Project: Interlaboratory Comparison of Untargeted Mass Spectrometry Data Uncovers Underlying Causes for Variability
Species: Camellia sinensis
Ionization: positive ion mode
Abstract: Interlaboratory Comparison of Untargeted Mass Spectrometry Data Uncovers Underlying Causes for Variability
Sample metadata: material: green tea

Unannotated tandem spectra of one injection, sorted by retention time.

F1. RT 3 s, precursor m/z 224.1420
strong (>30%): 93.070 165.055
medium (5-30%): 79.054 97.970 101.951 121.066 141.957 166.059
weak (<5%): 119.050 167.913

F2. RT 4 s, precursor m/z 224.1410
strong (>30%): 121.065 165.055
medium (5-30%): 79.054 93.072 97.969 101.950 119.049 141.961 166.058
weak (<5%): 60.079

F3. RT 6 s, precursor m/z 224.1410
strong (>30%): 93.070 121.065 165.055
medium (5-30%): 79.055 97.969 101.950 141.960 166.058
weak (<5%): 119.049 122.068

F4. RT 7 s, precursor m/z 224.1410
strong (>30%): 165.056
medium (5-30%): 79.056 93.070 97.970 101.949 121.060 121.067 141.958 166.058
weak (<5%): 142.964

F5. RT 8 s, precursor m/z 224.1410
strong (>30%): 165.055
medium (5-30%): 79.056 93.071 97.968 101.951 121.066 141.960 166.059 167.914
weak (<5%): 119.050

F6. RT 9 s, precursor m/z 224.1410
strong (>30%): 165.056
medium (5-30%): 93.070 97.969 101.950 121.063 121.073 141.959 166.056
weak (<5%): 137.962 149.028

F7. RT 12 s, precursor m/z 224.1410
strong (>30%): 165.054
medium (5-30%): 93.070 94.075 97.970 101.950 119.050 121.065 141.958 166.059
weak (<5%): 79.056

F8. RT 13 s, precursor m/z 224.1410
strong (>30%): 93.070 121.064 165.055
medium (5-30%): 79.054 97.968 101.950 119.048 141.960 166.058
weak (<5%): 122.071

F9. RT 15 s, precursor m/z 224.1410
strong (>30%): 93.070 121.065 165.055
medium (5-30%): 79.054 97.969 101.950 122.070 166.060
weak (<5%): 58.065 94.071

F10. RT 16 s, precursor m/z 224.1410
strong (>30%): 93.070 165.055
medium (5-30%): 79.054 97.969 101.951 121.065 166.058 167.915
weak (<5%): 141.960 142.978

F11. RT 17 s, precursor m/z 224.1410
strong (>30%): 121.065 165.055
medium (5-30%): 79.054 93.069 97.970 101.952 119.049 141.959 166.057 167.915

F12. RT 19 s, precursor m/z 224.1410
strong (>30%): 165.055
medium (5-30%): 79.055 93.070 97.970 101.950 119.049 121.066 141.961 166.059 182.962

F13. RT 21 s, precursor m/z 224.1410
strong (>30%): 165.055
medium (5-30%): 58.064 79.055 93.071 97.970 101.950 119.049 121.066 166.058 167.915

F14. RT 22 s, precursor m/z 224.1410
strong (>30%): 146.997 165.055
medium (5-30%): 93.071 103.007 121.066 147.997 148.993 163.983 166.058 166.959

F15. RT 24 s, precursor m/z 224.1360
strong (>30%): 146.996 165.055
medium (5-30%): 93.071 121.065 142.950 147.999 148.994 166.059 182.903 186.942

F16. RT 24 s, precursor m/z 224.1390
strong (>30%): 93.070 121.065 165.056
medium (5-30%): 91.055 97.971 166.060
weak (<5%): 60.082 79.054 94.074 119.051

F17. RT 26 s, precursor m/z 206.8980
strong (>30%): 122.927 190.108
medium (5-30%): 84.961 85.028 94.933 122.060 124.928 169.917 172.104 191.948

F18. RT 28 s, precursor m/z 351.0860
strong (>30%): 174.077 208.060 269.114 317.136
medium (5-30%): 145.051 194.085 238.073 245.051 256.083 335.147

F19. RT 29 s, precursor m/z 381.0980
strong (>30%): 201.018 219.028
medium (5-30%): 322.002

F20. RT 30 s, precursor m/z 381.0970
strong (>30%): 201.016 219.026
medium (5-30%): 306.984

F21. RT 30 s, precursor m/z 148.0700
strong (>30%): 84.045 99.011 102.056 108.017 119.049 130.049 135.032
medium (5-30%): 109.016 110.036 121.032

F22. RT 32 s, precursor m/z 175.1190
strong (>30%): 84.045 158.082
medium (5-30%): 129.103 130.051 159.085
weak (<5%): 130.087

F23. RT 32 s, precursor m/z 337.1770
strong (>30%): 158.082 208.060 253.118 301.140
medium (5-30%): 238.071 254.122 256.081 283.127 302.143 319.152

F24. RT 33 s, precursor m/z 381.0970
strong (>30%): 201.017 219.025
medium (5-30%): 150.950 227.054 270.970 287.042 305.063 306.997

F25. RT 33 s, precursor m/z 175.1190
strong (>30%): 84.045 158.082
medium (5-30%): 107.001 116.005 129.103 130.050 159.085
weak (<5%): 97.995 130.087

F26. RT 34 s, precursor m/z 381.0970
strong (>30%): 201.018 219.029 306.985
medium (5-30%): 181.982 197.914 201.957 203.012 226.981 270.968 288.978

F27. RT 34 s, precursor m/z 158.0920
strong (>30%): 97.995 107.001 116.006 130.087
medium (5-30%): 76.999 85.028 86.004 107.998 111.092 130.051

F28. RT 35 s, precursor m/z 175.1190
strong (>30%): 84.045 158.082
medium (5-30%): 97.995 107.000 116.007 129.103 130.051 159.085
weak (<5%): 112.077 130.086

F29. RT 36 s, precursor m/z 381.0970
strong (>30%): 150.949 191.953 201.011 201.025 218.967 252.833 270.975 288.991 306.992 340.197

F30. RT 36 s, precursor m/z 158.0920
strong (>30%): 97.994 107.000 116.006
medium (5-30%): 76.999 79.021 85.029 86.004 107.999 114.987 130.087

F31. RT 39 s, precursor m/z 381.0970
strong (>30%): 150.953 191.954 226.982 248.978 252.825 270.970 288.993 298.831 306.993
medium (5-30%): 288.979

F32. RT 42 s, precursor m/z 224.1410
strong (>30%): 93.070 121.066 165.055
medium (5-30%): 79.054 148.956 166.058
weak (<5%): 94.075 119.050 146.995 150.953

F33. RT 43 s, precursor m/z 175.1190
strong (>30%): 84.045 158.082
medium (5-30%): 129.103 130.051 159.085
weak (<5%): 130.087 158.119

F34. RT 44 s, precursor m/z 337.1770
strong (>30%): 158.082 208.061 253.119 301.140
medium (5-30%): 238.071 254.122 256.081 283.128 302.143 319.149

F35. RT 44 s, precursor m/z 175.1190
strong (>30%): 84.045 158.082
medium (5-30%): 107.001 116.006 129.103 130.050 159.085
weak (<5%): 97.995 130.087

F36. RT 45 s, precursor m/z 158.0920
strong (>30%): 85.029 97.995 107.001 116.006 126.067 130.087
medium (5-30%): 76.998 84.045 107.999 130.049

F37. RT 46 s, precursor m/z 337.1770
strong (>30%): 158.082 208.061 253.119 301.139
medium (5-30%): 179.964 238.071 256.085 283.129 302.142 319.149

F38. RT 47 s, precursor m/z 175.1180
strong (>30%): 158.082
medium (5-30%): 84.044 97.995 107.001 116.006 129.102 130.051 130.066 159.085
weak (<5%): 158.059

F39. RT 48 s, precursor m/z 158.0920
strong (>30%): 97.996 107.001 116.006
medium (5-30%): 76.998 85.029 86.004 117.001 127.087 130.051 130.087

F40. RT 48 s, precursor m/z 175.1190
strong (>30%): 84.044 107.000 116.007 158.082
medium (5-30%): 97.995 129.103 130.050 134.957 137.002 159.085

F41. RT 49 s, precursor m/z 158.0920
strong (>30%): 97.995 107.001 116.006
medium (5-30%): 76.998 79.022 86.004 98.994 107.999 114.057 130.087

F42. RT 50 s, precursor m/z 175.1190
strong (>30%): 84.045 97.994 107.000 116.007 158.081
medium (5-30%): 86.004 129.102 130.049 134.957 137.002

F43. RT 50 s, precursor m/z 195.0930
strong (>30%): 133.949 138.067 171.088
medium (5-30%): 110.073 113.966 115.938 118.926 134.957 139.072 156.064

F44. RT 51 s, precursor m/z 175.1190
strong (>30%): 84.045 107.001 116.006 158.082
medium (5-30%): 86.005 97.994 129.101 130.052 134.956 137.004

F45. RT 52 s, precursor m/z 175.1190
strong (>30%): 84.045 97.995 107.000 116.006 158.082
medium (5-30%): 76.999 108.000 129.103 130.050 134.957

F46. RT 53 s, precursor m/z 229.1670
strong (>30%): 150.951
medium (5-30%): 112.075 132.942 134.957 142.087 151.951 152.949 158.080 180.943 210.953

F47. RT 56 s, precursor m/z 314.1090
strong (>30%): 97.029 136.062
medium (5-30%): 137.064 296.081
weak (<5%): 143.017 161.027 164.057 178.073 179.038

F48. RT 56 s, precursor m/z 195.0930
strong (>30%): 118.925 133.949 138.067
medium (5-30%): 72.936 110.071 113.965 134.957 135.045 139.071
weak (<5%): 115.939

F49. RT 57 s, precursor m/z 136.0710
strong (>30%): 97.994 98.961 107.002 116.006 119.035
medium (5-30%): 76.999 86.004 92.024 96.962 98.989

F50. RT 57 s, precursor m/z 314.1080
strong (>30%): 97.029 136.063
medium (5-30%): 137.064 296.082
weak (<5%): 143.018 164.057 178.073 179.037

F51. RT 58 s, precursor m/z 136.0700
strong (>30%): 97.995 98.962 98.988 106.999 116.006 119.035
medium (5-30%): 86.004 96.961 121.032 121.971

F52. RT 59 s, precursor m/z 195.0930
strong (>30%): 133.949 138.067
medium (5-30%): 113.965 115.940 118.926 134.957 135.044 136.931 139.068
weak (<5%): 110.073

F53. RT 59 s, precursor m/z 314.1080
strong (>30%): 97.028 136.062
medium (5-30%): 153.020 237.996 296.084
weak (<5%): 137.064 143.016 150.946 164.058 178.074

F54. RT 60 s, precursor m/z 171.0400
strong (>30%): 89.940 96.962 109.030 112.957 127.040 128.952 130.967 153.018 158.081
medium (5-30%): 84.046

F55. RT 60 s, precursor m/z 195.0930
strong (>30%): 133.949 138.067
medium (5-30%): 110.072 113.965 115.939 118.925 134.957 135.045 139.070
weak (<5%): 136.931

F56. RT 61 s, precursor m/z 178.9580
strong (>30%): 97.969 97.994 107.001 116.005 139.001 141.960
medium (5-30%): 86.003 120.991 134.958 147.046

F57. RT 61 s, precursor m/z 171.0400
strong (>30%): 89.940 96.962 107.013 112.956 125.025 127.041 128.952 130.967 153.019 158.081

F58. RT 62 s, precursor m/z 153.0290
strong (>30%): 72.937 113.964
medium (5-30%): 79.019 107.001 116.007 125.024
weak (<5%): 97.995 114.965 115.966 150.952

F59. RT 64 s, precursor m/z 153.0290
strong (>30%): 72.937 113.964 125.024
medium (5-30%): 79.019 107.002 111.969 115.965 116.004
weak (<5%): 111.091 111.985

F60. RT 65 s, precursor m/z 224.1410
strong (>30%): 93.071 121.065 165.056
medium (5-30%): 79.055 101.951 119.047 139.981 150.952 166.058
weak (<5%): 148.956

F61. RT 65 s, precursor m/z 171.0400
strong (>30%): 89.940 96.961 109.029 112.956 127.040 130.967 153.019
medium (5-30%): 107.013 125.024 128.952

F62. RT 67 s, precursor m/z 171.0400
strong (>30%): 89.940 96.961 109.029 112.956 127.039 128.951 130.967 153.019 158.083
medium (5-30%): 125.023

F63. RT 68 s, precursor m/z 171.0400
strong (>30%): 89.940 96.962 112.956 128.951 130.967 158.082
medium (5-30%): 109.029 113.964 127.040 153.017

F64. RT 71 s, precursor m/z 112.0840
strong (>30%): 84.045
medium (5-30%): 84.080 85.048
weak (<5%): 56.050

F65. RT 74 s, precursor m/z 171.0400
strong (>30%): 84.045 89.940 96.961 112.956 128.951 130.968 158.081
medium (5-30%): 129.103 130.050 153.020

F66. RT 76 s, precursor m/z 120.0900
strong (>30%): 103.055
medium (5-30%): 77.039 91.052 93.070 104.058
weak (<5%): 92.056 98.019 118.066

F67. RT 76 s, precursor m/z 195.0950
strong (>30%): 133.949 138.067
medium (5-30%): 72.937 110.072 113.964 115.938 118.926 134.956 135.045 139.067

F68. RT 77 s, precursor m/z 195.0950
strong (>30%): 133.949 138.067
medium (5-30%): 110.071 113.964 115.939 118.925 134.956 135.044 139.069
weak (<5%): 136.931

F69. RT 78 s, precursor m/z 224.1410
strong (>30%): 93.070 165.055
medium (5-30%): 79.054 97.969 101.950 119.045 121.066 150.950 166.056 177.053

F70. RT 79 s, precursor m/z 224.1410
strong (>30%): 93.070 165.055
medium (5-30%): 79.055 97.968 101.950 121.066 141.960 166.059 177.057 178.063

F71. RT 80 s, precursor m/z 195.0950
strong (>30%): 133.950 138.067
medium (5-30%): 72.936 110.071 113.965 115.940 118.926 134.956 135.044 139.071

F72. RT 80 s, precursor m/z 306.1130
strong (>30%): 138.055 139.040 168.066
medium (5-30%): 140.043 163.039 169.069 180.066 181.050 230.914
weak (<5%): 264.123

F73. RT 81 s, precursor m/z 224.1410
strong (>30%): 165.055
medium (5-30%): 79.053 93.069 97.969 121.066 141.958 166.058
weak (<5%): 146.996 163.042 181.050

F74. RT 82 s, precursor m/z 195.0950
strong (>30%): 133.949 138.067
medium (5-30%): 72.937 110.072 113.964 118.926 134.956 135.044
weak (<5%): 115.939 136.932

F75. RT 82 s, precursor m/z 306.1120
strong (>30%): 138.055 139.039
medium (5-30%): 139.062 162.055 163.040 168.067 180.065 230.917
weak (<5%): 140.041 181.048

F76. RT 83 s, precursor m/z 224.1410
strong (>30%): 93.070 121.066 165.054
medium (5-30%): 79.053 101.952 146.998 150.954 163.040 166.059 177.054

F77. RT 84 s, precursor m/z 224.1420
strong (>30%): 93.070 165.056 177.056
medium (5-30%): 79.054 119.049 121.065 150.952 163.041 166.061 178.058

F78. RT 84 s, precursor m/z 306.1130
strong (>30%): 138.056 139.040 230.918
medium (5-30%): 139.056 150.951 162.054 163.039 168.066 180.064 230.898

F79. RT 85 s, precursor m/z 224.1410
strong (>30%): 93.072 121.065 165.055
medium (5-30%): 72.044 79.054 101.952 119.050 166.059 177.057 179.029

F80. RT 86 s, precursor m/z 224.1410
strong (>30%): 93.071 165.056
medium (5-30%): 79.055 101.951 121.065 133.951 166.060
weak (<5%): 97.968 177.058 208.115

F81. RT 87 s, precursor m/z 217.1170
strong (>30%): 90.055 134.957 139.001 184.098 202.108
medium (5-30%): 98.025 116.034 124.076 136.931 178.945

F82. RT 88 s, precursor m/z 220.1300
strong (>30%): 90.055 134.957 165.055 184.098 202.109
medium (5-30%): 93.070 116.035 121.066 142.087 178.946

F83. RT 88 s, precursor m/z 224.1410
strong (>30%): 93.071 165.055
medium (5-30%): 79.054 101.952 121.066 150.952 166.059
weak (<5%): 97.967 119.051 146.996

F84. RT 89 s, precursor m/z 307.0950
strong (>30%): 139.040 230.916
medium (5-30%): 140.044 163.039 168.915 185.036 209.960 214.947 251.993 263.047

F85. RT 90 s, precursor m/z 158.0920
strong (>30%): 97.995 107.001 116.005
medium (5-30%): 76.998 85.028 86.005 96.961 107.999 108.991 130.088

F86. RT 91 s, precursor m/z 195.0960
strong (>30%): 138.067
medium (5-30%): 72.938 113.964 118.926 133.949 134.957 135.043 139.070 157.006
weak (<5%): 110.072

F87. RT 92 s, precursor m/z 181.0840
strong (>30%): 97.969 137.083 138.067 163.061
medium (5-30%): 108.056 110.072 135.067 141.959 163.038 164.063

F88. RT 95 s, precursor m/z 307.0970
strong (>30%): 139.040
medium (5-30%): 140.042 151.041 163.040 181.051
weak (<5%): 169.051 195.065 230.912 243.170

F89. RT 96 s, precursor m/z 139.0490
strong (>30%): 98.962 102.014
medium (5-30%): 76.998 86.005 97.995 98.984 100.957 107.000 111.044 121.972

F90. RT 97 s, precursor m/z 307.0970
strong (>30%): 139.039
medium (5-30%): 140.043 151.041 163.039 181.048 195.068 215.137 230.913 243.172
weak (<5%): 169.050

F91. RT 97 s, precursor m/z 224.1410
strong (>30%): 165.055
medium (5-30%): 79.055 93.070 97.969 101.950 121.066 141.958 166.059 177.054
weak (<5%): 98.974

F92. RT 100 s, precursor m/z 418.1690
strong (>30%): 250.108
medium (5-30%): 139.039 177.056 205.050 251.111 262.108 319.083 327.087 355.086 400.140

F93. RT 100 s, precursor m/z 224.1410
strong (>30%): 93.070 165.055
medium (5-30%): 91.055 97.969 121.066 166.056
weak (<5%): 79.051 119.050 141.961 148.963

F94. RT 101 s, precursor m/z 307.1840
strong (>30%): 139.041 215.140 230.913 243.170
medium (5-30%): 84.048 84.083 140.044 163.042 231.029 249.036

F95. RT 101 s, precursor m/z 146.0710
strong (>30%): 118.066
medium (5-30%): 89.941 91.055 96.961 105.982 114.986 117.059 119.049 119.068 134.919

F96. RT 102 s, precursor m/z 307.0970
strong (>30%): 139.039 230.915 249.041
medium (5-30%): 140.040 151.041 163.042 168.916 181.053 203.034 231.032

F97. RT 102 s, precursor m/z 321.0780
strong (>30%): 139.040
medium (5-30%): 125.023 140.043 151.039 183.030 229.050 257.045 275.057 303.050 305.066

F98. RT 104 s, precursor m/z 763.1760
strong (>30%): 139.040 153.019 163.040 425.084 467.098
medium (5-30%): 277.070 287.055 437.086 449.087 575.119

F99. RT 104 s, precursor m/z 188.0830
strong (>30%): 128.071 146.061 150.951
medium (5-30%): 102.930 115.039 118.066 132.942 144.046 144.082 147.062

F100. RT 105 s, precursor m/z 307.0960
strong (>30%): 139.040
medium (5-30%): 140.045 151.040 163.037 181.051 230.916
weak (<5%): 169.053 223.063 230.903 247.063
